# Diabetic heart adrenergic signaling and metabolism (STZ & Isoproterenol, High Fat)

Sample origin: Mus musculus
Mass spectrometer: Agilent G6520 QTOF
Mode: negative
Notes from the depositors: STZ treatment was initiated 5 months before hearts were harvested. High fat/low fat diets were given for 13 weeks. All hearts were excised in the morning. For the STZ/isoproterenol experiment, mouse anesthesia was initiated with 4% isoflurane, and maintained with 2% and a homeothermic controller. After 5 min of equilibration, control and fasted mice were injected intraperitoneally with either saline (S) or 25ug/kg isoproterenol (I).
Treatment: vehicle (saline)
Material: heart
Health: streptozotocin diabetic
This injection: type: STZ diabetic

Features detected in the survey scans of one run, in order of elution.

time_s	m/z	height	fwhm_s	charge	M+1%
1797	227.189	9.7e2	56	-	-
1798	248.960	1.4e3	29	-	-
1798	442.115	1.1e3	83	-	-
1798	232.910	9.9e2	70	-	-
1799	750.497	1.5e3	37	-	-
1799	866.545	1.3e3	151	-	-
1799	146.019	1.0e3	104	-	-
1799	247.031	9.2e2	18	-	-
1802	769.479	1.1e3	20	1	74
1802	847.535	9.9e2	9	-	-
1806	309.207	1.5e3	89	-	-
1808	233.032	1.0e3	6	-	-
1810	775.514	4.7e3	132	-	-
1811	838.521	9.4e2	10	-	-
1812	247.035	8.6e2	28	-	-
1817	830.478	8.4e2	23	-	-
1818	797.522	8.3e2	15	-	-
1819	804.463	8.8e2	7	-	-
1820	805.460	1.0e3	17	-	-
1820	430.958	8.2e2	4	-	-
1823	232.908	9.1e2	15	-	-
1823	284.253	8.6e2	44	-	-
1825	726.514	1.2e3	13	-	-
1825	777.499	8.9e2	12	-	-
1826	822.540	1.3e3	41	-	-
1826	701.463	8.9e2	69	-	-
1827	673.454	1.8e3	129	-	-
1828	780.463	9.4e2	17	-	-
1828	208.057	9.2e2	46	-	-
1831	792.542	1.9e3	150	-	-
1831	248.958	1.4e3	11	-	-
1834	991.916	8.6e2	111	-	-
1836	1112.940	1.2e3	12	-	-
1837	819.549	2.4e3	136	-	-
1838	805.452	1.2e3	15	-	-
1838	275.092	1.1e3	11	-	-
1838	770.495	9.5e2	45	-	-
1839	769.495	1.2e3	67	-	-
1840	739.480	3.3e3	81	-	-
1841	726.523	9.7e2	9	-	-
